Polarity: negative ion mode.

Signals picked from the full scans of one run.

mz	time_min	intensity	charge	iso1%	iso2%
437.343	16.26	3.0e1	-	-	-
997.776	16.27	1.7e1	-	-	-
707.471	16.28	4.6e1	-	-	-
1148.882	16.28	2.3e1	-	-	-
691.524	16.28	1.7e1	-	-	-
806.617	16.29	4.0e1	1	77	-
283.781	16.29	1.9e1	-	-	-
670.519	16.29	1.8e1	-	-	-
847.620	16.29	1.6e1	-	-	-
1102.811	16.29	1.2e1	-	-	-
925.227	16.30	3.4e1	-	-	-
1089.833	16.30	1.8e1	-	-	-
198.865	16.30	1.4e1	-	-	-
202.860	16.30	1.4e1	-	-	-
201.859	16.30	4.5e1	-	-	-
952.784	16.30	3.6e1	-	-	-
901.679	16.30	3.4e1	-	-	-
832.608	16.30	2.2e1	-	-	-
197.858	16.30	1.6e1	-	-	-
182.988	16.30	1.3e1	-	-	-
1281.927	16.30	1.3e1	-	-	-
185.863	16.30	1.2e1	-	-	-
174.869	16.30	1.0e1	-	-	-
485.288	16.31	4.1e1	-	-	-
773.443	16.31	1.1e1	-	-	-
1135.840	16.32	3.2e1	-	-	-
438.352	16.32	1.0e1	-	-	-
1189.833	16.32	7.1e0	-	-	-
871.653	16.33	2.6e1	-	-	-
202.854	16.33	1.4e1	-	-	-
1066.742	16.33	1.2e1	-	-	-
452.335	16.34	2.7e1	-	-	-
902.686	16.34	2.6e1	-	-	-
714.165	16.34	1.6e1	-	-	-
831.659	16.34	1.6e1	-	-	-
214.869	16.34	9.9e0	-	-	-
1001.258	16.35	1.4e1	-	-	-
881.698	16.35	1.1e1	-	-	-
445.091	16.35	3.2e1	-	-	-
926.223	16.35	2.3e1	-	-	-
118.929	16.35	1.5e1	-	-	-
692.515	16.35	8.3e0	-	-	-
669.511	16.36	3.3e1	-	-	-
637.267	16.36	3.3e1	-	-	-
125.928	16.37	3.6e1	-	-	-
114.935	16.37	2.3e1	-	-	-
184.864	16.38	4.1e1	-	-	-
783.439	16.38	3.9e1	-	-	-
452.341	16.38	3.3e1	-	-	-
395.268	16.38	2.9e1	-	-	-
467.340	16.38	2.1e1	-	-	-
685.244	16.38	1.3e1	-	-	-
782.408	16.39	3.0e1	-	-	-
216.850	16.39	2.5e1	-	-	-
968.793	16.39	2.3e1	-	-	-
926.223	16.39	2.3e1	-	-	-
169.880	16.39	1.0e1	-	-	-
409.275	16.40	2.7e1	-	-	-
784.425	16.40	1.5e1	-	-	-
951.770	16.41	5.2e1	-	-	-
698.496	16.41	2.0e1	-	-	-
953.799	16.41	1.3e1	-	-	-
805.620	16.41	5.6e1	-	-	-
953.549	16.41	5.1e1	-	-	-
125.932	16.41	3.5e1	-	-	-
134.898	16.41	3.3e1	-	-	-
681.458	16.41	2.7e1	-	-	-
182.993	16.41	1.3e1	-	-	-
915.679	16.42	3.5e1	-	-	-
1147.854	16.42	2.7e1	-	-	-
824.449	16.42	1.4e1	-	-	-
283.793	16.42	1.1e1	-	-	-
707.462	16.43	3.9e1	-	-	-
144.927	16.43	3.7e1	-	-	-
996.742	16.43	7.1e0	-	-	-
1117.869	16.44	1.9e1	-	-	-
1101.824	16.44	1.7e1	-	-	-
686.511	16.45	5.3e1	-	-	-
485.282	16.45	5.0e1	-	-	-
709.477	16.45	3.2e1	-	-	-
817.602	16.45	2.4e1	-	-	-
1092.826	16.45	1.8e1	-	-	-
761.596	16.45	1.4e1	-	-	-
803.573	16.46	1.8e1	-	-	-
1001.243	16.46	1.5e1	-	-	-
1157.855	16.46	1.1e1	-	-	-
1089.826	16.46	1.9e1	-	-	-
628.455	16.46	1.6e1	-	-	-
1104.821	16.46	1.2e1	-	-	-
136.897	16.46	1.2e1	-	-	-
216.856	16.47	2.5e1	-	-	-
1005.759	16.47	1.0e1	-	-	-
952.782	16.48	4.3e1	-	-	-
1296.930	16.48	1.4e1	-	-	-
1021.810	16.49	1.4e1	-	-	-
655.506	16.50	3.6e1	-	-	-
466.341	16.50	3.5e1	-	-	-
627.436	16.50	3.1e1	-	-	-
889.682	16.50	1.8e1	-	-	-
655.408	16.50	1.3e1	-	-	-
565.442	16.50	1.0e1	-	-	-
951.783	16.51	4.9e1	-	-	-
909.723	16.51	2.2e1	-	-	-
479.317	16.51	1.6e1	-	-	-
293.183	16.52	3.7e1	-	-	-
711.523	16.52	2.4e1	-	-	-
1013.768	16.52	2.3e1	-	-	-
325.185	16.52	1.7e1	-	-	-
845.614	16.52	5.8e1	-	-	-
902.678	16.52	4.7e1	-	-	-
1135.865	16.52	4.2e1	-	-	-
805.611	16.53	5.7e1	-	-	-
740.350	16.53	4.8e1	-	-	-
125.929	16.53	3.5e1	-	-	-
509.342	16.53	2.0e1	-	-	-
1223.877	16.53	1.6e1	-	-	-
708.458	16.53	1.3e1	-	-	-
523.348	16.54	3.0e1	-	-	-
925.225	16.54	2.9e1	-	-	-
963.752	16.54	2.8e1	-	-	-
1051.784	16.54	9.6e0	-	-	-
201.863	16.55	3.1e1	-	-	-
1123.868	16.55	2.2e1	-	-	-
102.936	16.55	2.0e1	-	-	-
1295.900	16.55	1.6e1	-	-	-
999.791	16.55	1.2e1	-	-	-
692.532	16.55	1.0e1	-	-	-
495.327	16.56	3.9e1	-	-	-
222.847	16.56	1.8e1	-	-	-
1131.852	16.57	2.4e1	-	-	-
1102.838	16.57	2.4e1	-	-	-
1158.795	16.57	1.3e1	-	-	-
701.525	16.57	1.2e1	-	-	-
722.336	16.57	8.1e0	-	-	-
201.860	16.57	2.7e1	-	-	-
709.473	16.57	2.4e1	-	-	-
486.290	16.57	1.3e1	-	-	-
144.924	16.58	4.4e1	-	-	-
1700.184	16.58	1.4e1	-	-	-
809.610	16.58	9.1e0	-	-	-
915.676	16.59	3.2e1	-	-	-
395.270	16.59	2.4e1	-	-	-
1136.872	16.59	2.0e1	-	-	-
222.843	16.59	1.4e1	-	-	-
1339.012	16.59	1.4e1	-	-	-
293.181	16.60	3.1e1	-	-	-
184.863	16.60	2.6e1	-	-	-
1157.843	16.60	1.2e1	-	-	-
669.501	16.61	5.1e1	-	-	-
1047.769	16.61	3.4e1	-	-	-
1049.777	16.61	2.3e1	-	-	-
998.790	16.61	1.2e1	-	-	-
554.232	16.61	8.1e0	-	-	-
909.728	16.62	3.0e1	-	-	-
1148.841	16.62	2.8e1	-	-	-
999.795	16.62	2.0e1	-	-	-
1145.827	16.62	1.4e1	-	-	-
485.287	16.63	3.6e1	-	-	-
1089.835	16.63	3.4e1	-	-	-
905.681	16.63	1.9e1	-	-	-
1085.836	16.63	1.1e1	-	-	-
919.660	16.63	1.0e1	-	-	-
1092.811	16.63	2.4e1	-	-	-
1118.821	16.63	1.5e1	-	-	-
861.599	16.63	1.1e1	-	-	-
1033.767	16.64	3.0e1	-	-	-
466.340	16.64	2.9e1	-	-	-
657.438	16.64	2.2e1	-	-	-
1108.862	16.64	1.2e1	-	-	-
523.345	16.65	1.6e1	-	-	-
733.486	16.65	1.3e1	-	-	-
1116.833	16.66	1.8e1	-	-	-
898.716	16.66	1.1e1	-	-	-
395.264	16.67	2.8e1	-	-	-
125.929	16.67	2.8e1	-	-	-
1172.773	16.67	2.2e1	-	-	-
575.442	16.68	4.0e1	-	-	-
1049.755	16.68	2.9e1	-	-	-
1048.763	16.68	2.5e1	-	-	-
669.514	16.68	5.9e1	-	-	-
846.615	16.68	4.7e1	-	-	-
1281.931	16.68	3.3e1	-	-	-
996.781	16.68	1.3e1	-	-	-
1141.845	16.69	3.1e1	-	-	-
1048.778	16.69	2.5e1	-	-	-
1195.856	16.69	1.9e1	-	-	-
1169.819	16.69	1.7e1	-	-	-
897.725	16.69	1.6e1	-	-	-
1062.787	16.69	1.4e1	-	-	-
1145.865	16.69	1.4e1	-	-	-
1270.890	16.69	1.1e1	-	-	-
134.895	16.70	2.9e1	-	-	-
698.499	16.70	2.7e1	-	-	-
759.591	16.70	1.9e1	-	-	-
1212.889	16.70	1.8e1	-	-	-
1124.854	16.70	1.5e1	-	-	-
909.711	16.71	4.6e1	-	-	-
627.440	16.71	2.9e1	-	-	-
1155.831	16.71	2.4e1	-	-	-
929.678	16.71	2.1e1	-	-	-
